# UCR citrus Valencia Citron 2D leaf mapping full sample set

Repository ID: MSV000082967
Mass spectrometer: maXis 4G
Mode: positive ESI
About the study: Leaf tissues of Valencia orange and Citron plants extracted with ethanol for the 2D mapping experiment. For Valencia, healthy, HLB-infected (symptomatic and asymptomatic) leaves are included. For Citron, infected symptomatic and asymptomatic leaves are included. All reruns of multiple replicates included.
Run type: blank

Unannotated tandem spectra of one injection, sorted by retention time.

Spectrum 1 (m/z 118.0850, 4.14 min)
91.023 10
108.041 10
118.085 100

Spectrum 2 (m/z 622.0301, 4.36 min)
210.919 12
240.032 11
243.944 13
246.922 12
297.863 9
331.952 11
332.967 14
379.988 5
384.294 8
440.736 7
469.000 9
476.805 8
478.546 11
508.882 8
544.315 6
547.810 6
550.275 11
552.480 10
572.030 9
581.259 6
618.713 6
622.024 100

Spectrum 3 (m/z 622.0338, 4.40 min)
215.059 9
228.975 7
269.940 7
289.954 5
330.032 7
337.110 8
338.151 7
347.346 9
368.891 12
415.977 7
428.414 8
443.019 6
447.883 5
451.724 12
460.059 9
526.996 10
530.861 9
539.863 5
569.879 6
583.091 6
608.081 6
622.033 100

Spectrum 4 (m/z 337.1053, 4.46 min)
84.081 11
133.100 8
161.003 8
194.035 9
194.979 11
195.071 8
223.975 7
229.001 9
254.988 8
261.931 9
266.036 7
272.001 9
280.805 6
286.961 9
289.953 9
290.998 10
314.158 8
322.137 7
334.966 8
335.077 8
335.180 7
337.103 100

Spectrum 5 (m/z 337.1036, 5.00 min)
133.014 59
136.005 88
197.016 71
207.031 59
219.073 79
224.949 62
241.896 97
247.939 68
249.947 53
268.984 68
271.992 62
275.248 76
278.013 53
279.919 91
292.027 53
304.964 68
309.066 100
314.934 62
315.095 85
315.134 79
319.310 71
322.012 79

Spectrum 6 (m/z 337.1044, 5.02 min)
115.037 12
150.919 22
167.002 9
208.911 10
224.995 6
226.050 10
241.023 12
256.046 10
273.114 13
284.992 13
286.957 13
287.230 9
291.964 12
292.897 6
317.928 8
324.925 8
335.241 9
337.104 100

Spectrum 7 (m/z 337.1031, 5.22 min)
84.047 11
109.101 11
133.997 7
144.979 11
158.954 11
193.974 8
212.167 7
235.054 12
238.047 10
242.103 11
246.942 8
251.040 7
251.205 8
298.004 8
300.094 8
303.122 10
312.905 7
316.716 9
328.899 7
330.112 7
335.246 8
337.105 100

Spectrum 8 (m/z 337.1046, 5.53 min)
125.026 8
177.020 6
182.003 12
189.041 5
212.951 6
218.045 7
226.971 8
233.070 6
242.990 13
250.910 6
271.099 8
287.164 11
303.991 7
315.040 6
324.983 5
325.099 5
327.032 9
333.962 9
334.041 10
337.103 100

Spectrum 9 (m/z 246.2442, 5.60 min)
114.986 6
124.090 5
145.928 5
148.935 8
158.958 7
163.033 8
175.067 10
184.208 7
201.947 10
202.922 10
205.008 7
211.035 7
213.781 7
214.121 9
215.028 13
219.015 13
222.008 5
230.935 5
238.964 8
243.146 9
244.017 8
246.244 100

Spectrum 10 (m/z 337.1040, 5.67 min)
123.112 15
149.054 10
164.081 11
202.106 18
205.081 12
218.018 11
246.008 14
263.147 8
263.961 8
280.895 12
284.688 9
307.009 8
309.024 14
313.001 11
314.076 9
317.121 11
322.099 8
322.844 8
323.065 8
331.209 10
335.138 9
337.105 100

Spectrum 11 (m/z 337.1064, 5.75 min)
115.111 11
149.063 11
193.149 20
194.944 11
209.956 14
215.061 13
225.068 9
226.123 10
232.984 14
242.906 16
250.846 18
266.817 6
269.031 5
270.165 14
278.987 8
279.189 5
290.907 14
292.881 9
297.032 11
297.172 10
328.119 16
337.104 100

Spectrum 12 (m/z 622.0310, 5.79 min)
83.015 8
183.959 7
232.919 8
247.942 7
250.937 9
269.932 11
378.922 7
388.889 9
413.982 7
419.036 10
459.519 7
467.338 9
469.546 13
473.800 7
514.863 9
518.892 14
524.120 7
545.069 11
558.018 7
577.939 7
599.964 12
622.030 100

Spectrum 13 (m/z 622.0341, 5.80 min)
119.083 58
238.949 62
248.997 46
278.065 46
290.935 44
381.016 50
398.854 46
413.966 50
449.891 62
477.991 75
522.984 46
536.143 48
539.814 58
540.010 100
541.956 71
547.443 44
557.941 62
567.049 48
583.449 48
587.743 67
597.982 46
616.163 48

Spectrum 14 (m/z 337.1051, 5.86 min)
126.026 11
145.045 9
167.010 12
200.895 8
202.105 11
203.065 11
230.981 11
231.062 11
249.161 10
253.006 13
268.104 9
271.963 10
277.892 10
279.993 16
281.138 12
282.697 9
291.963 11
298.064 13
299.715 24
321.069 9
333.025 9
337.105 100

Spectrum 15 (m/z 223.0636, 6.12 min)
157.982 58
167.971 61
171.969 82
191.004 82
198.944 97
199.997 55
200.971 76
205.988 100
207.024 39
223.061 88

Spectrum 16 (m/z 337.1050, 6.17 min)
209.032 6
225.035 7
229.072 6
231.022 5
240.020 7
252.952 7
253.965 9
254.112 9
262.081 10
277.024 12
279.053 9
284.194 11
295.004 7
295.910 8
302.186 9
305.151 9
306.994 8
307.093 7
328.850 4
332.088 7
334.192 10
337.105 100

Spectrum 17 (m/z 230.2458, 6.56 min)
112.968 9
127.145 7
153.957 5
161.094 7
162.006 8
177.005 7
182.958 4
186.036 10
187.058 11
194.109 9
202.156 10
203.137 5
205.996 6
211.944 7
214.921 9
218.045 6
230.249 100

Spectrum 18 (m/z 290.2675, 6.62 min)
82.072 5
116.964 5
151.980 5
152.044 6
177.013 6
199.022 5
203.034 5
206.120 6
219.019 5
219.170 5
231.974 7
233.104 6
235.090 5
237.956 5
239.115 6
240.944 6
242.249 17
243.253 7
247.089 9
264.126 5
272.258 6
290.270 100

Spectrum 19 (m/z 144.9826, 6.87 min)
86.096 12
102.891 7
121.946 15
121.966 100
122.021 38
122.971 6
123.963 8
131.960 12
144.983 68

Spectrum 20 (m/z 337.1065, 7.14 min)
80.947 91
113.986 63
117.084 60
124.123 63
129.010 60
159.117 74
203.997 54
206.044 46
233.040 49
234.942 100
247.018 63
266.980 37
273.929 34
274.154 71
276.043 57
281.948 74
298.833 63
301.066 69
311.119 54
315.937 80
316.798 66
327.959 46

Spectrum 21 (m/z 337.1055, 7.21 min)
96.035 14
167.984 12
206.969 8
215.056 7
228.024 11
292.009 7
293.116 8
293.192 16
297.090 10
298.020 10
301.188 10
302.186 21
303.999 10
313.068 11
313.093 7
315.050 13
318.378 5
335.174 16
335.213 7
337.104 100

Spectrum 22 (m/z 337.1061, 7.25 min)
163.032 11
184.113 7
188.976 9
208.129 13
228.911 6
243.044 8
244.892 9
256.990 6
276.115 8
279.964 8
285.805 7
290.863 13
297.926 6
298.908 6
299.994 8
302.206 13
313.282 8
319.053 11
322.183 6
328.887 10
331.220 6
337.104 100

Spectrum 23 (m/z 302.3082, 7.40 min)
114.954 5
123.123 5
139.034 5
146.997 6
154.940 4
176.906 4
189.041 4
192.009 5
194.941 5
202.037 4
203.867 4
214.109 7
218.055 4
219.011 4
231.083 4
235.966 6
249.044 5
251.117 6
254.885 6
254.917 4
274.274 5
302.306 100

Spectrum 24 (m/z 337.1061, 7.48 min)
84.081 10
145.043 7
151.112 10
181.993 10
184.020 10
190.971 7
215.020 9
216.041 10
231.000 6
233.058 7
240.941 7
255.127 6
265.137 6
268.959 6
283.085 10
285.081 8
308.019 6
315.015 8
317.046 9
317.141 10
318.848 9
337.106 100

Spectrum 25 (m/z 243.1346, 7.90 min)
105.033 11
113.990 11
119.975 14
131.029 13
133.025 20
143.994 15
157.033 9
160.971 12
172.978 11
176.025 8
183.999 10
187.923 9
189.999 10
193.022 12
195.971 12
196.028 12
200.964 9
205.115 11
209.969 14
239.108 9
240.003 10
243.137 100

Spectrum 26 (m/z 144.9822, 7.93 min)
85.045 8
119.967 5
121.966 100
123.965 16
131.959 10
144.980 65

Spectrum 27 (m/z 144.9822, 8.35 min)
84.960 4
102.972 4
121.966 100
126.998 5
131.963 16
144.980 56

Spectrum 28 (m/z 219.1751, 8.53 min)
105.022 5
128.059 6
131.973 4
161.092 7
167.939 6
175.114 10
177.136 6
187.002 5
190.987 8
200.931 7
204.142 10
219.176 100

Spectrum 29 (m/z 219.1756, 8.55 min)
90.976 8
133.098 8
153.926 6
182.010 4
219.173 100

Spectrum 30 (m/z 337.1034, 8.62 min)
90.982 11
119.085 12
176.974 9
203.189 9
218.075 6
220.844 7
265.080 6
276.034 8
277.174 10
288.931 12
297.869 6
321.275 7
337.105 100
